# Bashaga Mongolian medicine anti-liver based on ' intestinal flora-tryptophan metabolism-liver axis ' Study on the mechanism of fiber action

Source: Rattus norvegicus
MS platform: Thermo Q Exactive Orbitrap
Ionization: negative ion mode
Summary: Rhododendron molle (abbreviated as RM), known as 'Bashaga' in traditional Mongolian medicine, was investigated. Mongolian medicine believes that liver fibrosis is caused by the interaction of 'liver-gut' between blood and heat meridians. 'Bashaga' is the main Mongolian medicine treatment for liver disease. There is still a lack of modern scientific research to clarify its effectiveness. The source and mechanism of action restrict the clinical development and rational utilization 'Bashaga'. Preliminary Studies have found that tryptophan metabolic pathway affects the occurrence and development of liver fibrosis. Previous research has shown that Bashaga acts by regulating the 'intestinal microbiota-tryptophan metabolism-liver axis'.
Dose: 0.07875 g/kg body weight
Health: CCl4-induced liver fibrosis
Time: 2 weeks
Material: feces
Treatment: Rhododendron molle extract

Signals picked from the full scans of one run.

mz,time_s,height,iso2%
418.2960,588,4.7e5,-
595.3848,588,4.5e5,-
459.3118,588,2.6e5,-
398.2907,588,1.6e5,-
146.9224,588,1.2e5,-
352.2857,588,1.0e5,-
285.2435,588,7.3e4,-
417.3006,588,4.7e4,-
145.9301,588,3.2e4,-
700.9057,588,3.0e4,-
129.9746,591,3.3e5,-
671.3643,591,2.1e5,-
326.2697,591,1.4e5,-
466.3312,591,1.3e5,-
384.1609,591,9.5e4,-
351.1277,591,7.4e4,-
115.9151,591,6.3e4,-
861.5843,591,3.9e4,-
356.1296,591,3.7e4,-
478.3623,591,3.5e4,-
604.4289,591,3.2e4,-
128.0341,591,3.1e4,-
163.0026,591,3.0e4,-
413.3059,593,4.4e5,-
399.1844,593,4.1e5,-
283.2278,593,4.0e5,-
118.9256,593,2.6e5,-
655.3383,593,1.9e5,-
471.3248,593,1.8e5,-
481.3533,593,1.0e5,-
441.3339,593,6.3e4,-
503.3366,593,4.7e4,-
797.5554,593,3.7e4,-
146.9264,593,3.6e4,-
440.1358,593,3.5e4,-
263.9849,593,3.1e4,-
321.0434,593,2.8e4,-
435.3123,595,9.2e4,-
425.2826,595,4.2e4,-
211.9138,595,3.6e4,-
